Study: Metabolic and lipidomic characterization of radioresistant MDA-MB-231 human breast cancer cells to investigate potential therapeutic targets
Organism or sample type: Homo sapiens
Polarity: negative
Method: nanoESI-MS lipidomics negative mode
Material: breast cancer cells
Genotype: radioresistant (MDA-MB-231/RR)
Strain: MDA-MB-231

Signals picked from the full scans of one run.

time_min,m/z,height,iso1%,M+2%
0.52,865.6,2.8e3,-,-
0.53,559.0,6.9e3,-,-
0.53,612.7,5.1e3,-,-
0.53,719.6,5.0e3,-,-
0.53,1042.5,3.2e3,75,-
0.53,1039.0,3.0e3,-,-
0.53,580.1,5.4e3,-,-
0.53,757.9,4.7e3,-,-
0.53,766.3,3.5e3,-,-
0.53,792.4,3.2e3,-,-
0.53,598.5,3.2e3,-,-
0.53,1014.6,3.0e3,-,-
0.53,888.7,5.1e3,-,-
0.53,614.1,4.4e3,-,-
0.53,819.2,4.2e3,55,-
0.53,631.8,3.2e3,-,-
0.53,761.0,6.8e3,-,-
0.53,560.5,6.2e3,-,-
0.53,1066.2,4.1e3,-,-
0.53,783.3,3.3e3,-,-
0.53,846.5,3.1e3,-,-
0.54,863.6,5.7e3,-,-
0.54,784.3,4.7e3,-,-
0.54,593.3,4.3e3,-,-
0.54,552.4,3.5e3,-,-
0.54,810.7,3.4e3,-,-
0.54,813.6,3.3e3,-,-
0.54,844.4,2.9e3,-,-
0.54,588.0,5.6e3,-,-
0.54,632.2,4.6e3,-,-
0.54,835.7,4.1e3,-,-
0.54,832.0,3.6e3,-,-
0.54,833.5,3.6e3,-,-
0.54,1062.1,3.5e3,-,-
0.54,838.5,3.3e3,-,-
0.54,606.9,6.5e3,-,-
0.54,1040.8,3.5e3,-,-
0.54,811.5,3.0e3,-,-
0.54,1012.4,2.8e3,-,-
0.54,590.0,5.5e3,-,-
0.54,809.5,4.6e3,-,-
0.54,1066.4,3.9e3,-,-
0.54,1061.1,3.3e3,-,-
0.54,577.0,3.2e3,-,-
0.54,579.7,3.1e3,-,-
0.54,1029.7,2.8e3,-,-
0.54,1095.8,2.8e3,-,-
0.54,750.6,4.3e3,58,-
0.54,883.6,4.1e3,49,-
0.54,540.1,3.4e3,-,-
0.54,642.2,2.9e3,-,-
0.54,1015.5,2.8e3,-,-
0.55,610.0,6.7e3,-,-
0.55,595.7,5.4e3,-,-
0.55,766.6,5.1e3,-,-
0.55,559.8,4.6e3,-,-
0.55,630.7,3.8e3,-,-
0.55,746.4,3.5e3,-,-
0.55,820.5,3.3e3,-,-
0.55,626.3,3.3e3,-,-
0.55,641.1,3.1e3,-,-
0.55,748.6,6.8e3,-,-
0.55,616.2,6.0e3,-,-
0.55,761.6,5.9e3,76,-
0.55,588.8,3.8e3,-,-
0.55,1087.5,2.7e3,-,-
0.55,588.1,5.2e3,-,-
0.55,618.1,4.1e3,-,-
0.55,1038.7,3.4e3,95,-
0.55,616.9,3.4e3,-,-
0.55,811.3,3.3e3,-,-
0.55,861.5,3.3e3,-,-
0.55,820.4,3.2e3,-,-
0.55,1060.2,2.8e3,-,-
0.55,566.5,6.9e3,-,-
0.55,562.0,6.5e3,-,-
0.55,535.9,5.9e3,-,-
0.55,606.6,3.9e3,-,-
0.55,605.1,3.5e3,-,-
0.55,764.5,3.3e3,-,-
0.55,884.5,2.8e3,-,-
0.55,607.0,5.3e3,-,-
0.55,598.9,2.9e3,-,-
0.55,817.9,2.9e3,-,-
0.56,593.3,5.3e3,-,-
0.56,1067.1,3.9e3,-,-
0.56,597.9,3.8e3,-,-
0.56,593.0,3.7e3,-,-
0.56,776.5,3.6e3,-,-
0.56,834.4,4.7e3,-,-
0.56,615.4,4.5e3,-,-
0.56,575.4,3.3e3,-,-
0.56,1060.0,3.1e3,-,-
0.56,1038.2,2.8e3,-,-
0.56,1013.5,2.8e3,89,-
0.56,628.3,2.7e3,-,-
0.56,560.8,6.8e3,-,-
0.56,560.4,4.7e3,-,-
0.56,557.2,4.3e3,-,-
0.56,758.9,3.9e3,-,-
0.56,1088.4,3.6e3,-,-
0.56,888.8,2.8e3,-,-
0.56,1064.2,2.8e3,-,-
0.56,834.0,2.7e3,-,-
0.56,807.0,5.6e3,-,-
0.56,600.1,4.8e3,-,-
0.56,569.2,4.3e3,-,-
0.56,774.5,4.2e3,68,-
0.56,593.4,4.1e3,-,-
0.56,792.6,4.1e3,-,-
0.56,633.1,4.0e3,-,-
0.56,559.5,3.8e3,-,-
0.56,550.5,2.9e3,-,-
0.57,576.0,5.2e3,-,-
0.57,863.8,4.4e3,-,-
0.57,642.0,4.0e3,-,-
0.57,634.2,3.8e3,-,-
0.57,831.4,3.5e3,-,-
0.57,722.5,3.4e3,-,-
0.57,1089.8,2.9e3,-,-
0.57,744.5,2.9e3,-,-
0.57,830.6,2.7e3,-,-
0.57,789.7,5.7e3,-,-
0.57,511.1,5.0e3,-,-
0.57,1042.8,4.1e3,-,-
0.57,1058.7,4.1e3,64,-
0.57,836.6,3.6e3,74,-
0.57,1071.9,3.2e3,-,-
0.57,747.0,2.9e3,-,-
0.57,1086.3,2.9e3,-,-
0.57,609.3,6.1e3,-,-
0.57,538.3,5.0e3,-,-
0.57,550.1,4.7e3,-,-
0.57,591.2,3.6e3,-,-
0.57,599.2,3.1e3,-,-
0.57,1059.1,2.8e3,-,-
0.57,1037.3,2.7e3,-,-
0.57,1071.2,2.7e3,-,-
0.57,818.4,6.3e3,70,-
0.57,558.6,6.2e3,-,-
0.57,608.4,6.0e3,-,-
0.57,613.0,5.6e3,-,-
0.57,1067.4,5.0e3,-,-
0.57,640.0,3.7e3,-,-
0.57,605.9,3.0e3,-,-
0.57,1028.6,2.9e3,-,-
0.57,718.6,5.6e3,-,-
0.57,557.0,5.0e3,-,-
0.57,552.0,4.1e3,-,-
0.57,810.5,3.6e3,-,-
0.57,1062.5,3.5e3,79,-
0.57,866.6,2.8e3,-,-
0.57,838.4,2.8e3,-,-
0.57,1087.9,2.8e3,-,-
0.58,595.1,6.2e3,-,-
0.58,578.4,5.5e3,-,-
0.58,538.8,5.2e3,-,-
0.58,835.7,5.1e3,-,-
0.58,809.9,3.7e3,63,-
0.58,805.9,3.3e3,-,-
0.58,867.5,3.0e3,-,-
0.58,512.3,3.0e3,-,-
0.58,614.8,2.7e3,-,-
0.58,567.2,5.7e3,-,-
0.58,834.4,3.9e3,-,-
0.58,745.6,3.5e3,-,-
0.58,865.5,3.1e3,-,-
0.58,883.8,2.9e3,-,-
0.58,1038.5,2.8e3,-,-
0.58,863.6,4.9e3,-,-
0.58,757.8,4.1e3,-,-
0.58,551.7,3.5e3,-,-
0.58,1062.4,3.2e3,-,-
0.58,887.7,5.5e3,48,-
0.58,805.2,3.9e3,-,-
0.58,510.2,3.2e3,-,-
0.58,1054.7,3.0e3,76,-
0.58,789.9,4.8e3,-,-
0.58,580.4,4.1e3,-,-
0.58,791.5,2.9e3,-,-
0.59,766.5,4.5e3,-,-
0.59,1040.5,4.0e3,-,-
0.59,774.5,3.9e3,-,-
0.59,719.5,3.8e3,-,-
0.59,746.6,3.2e3,-,-
0.59,552.6,2.9e3,-,-
0.59,817.5,2.7e3,-,-
0.59,886.6,6.7e3,-,-
0.59,1066.7,4.5e3,-,-
0.59,556.6,4.4e3,-,-
0.59,630.7,4.1e3,-,-
0.59,861.6,3.8e3,73,-
0.59,804.5,3.6e3,-,-
0.59,639.5,3.4e3,-,-
0.59,818.0,3.4e3,-,-
0.59,579.8,3.2e3,-,-
0.59,635.0,3.0e3,-,-
0.59,820.8,2.9e3,-,-
0.59,549.5,2.8e3,-,-
0.59,719.6,4.9e3,-,-
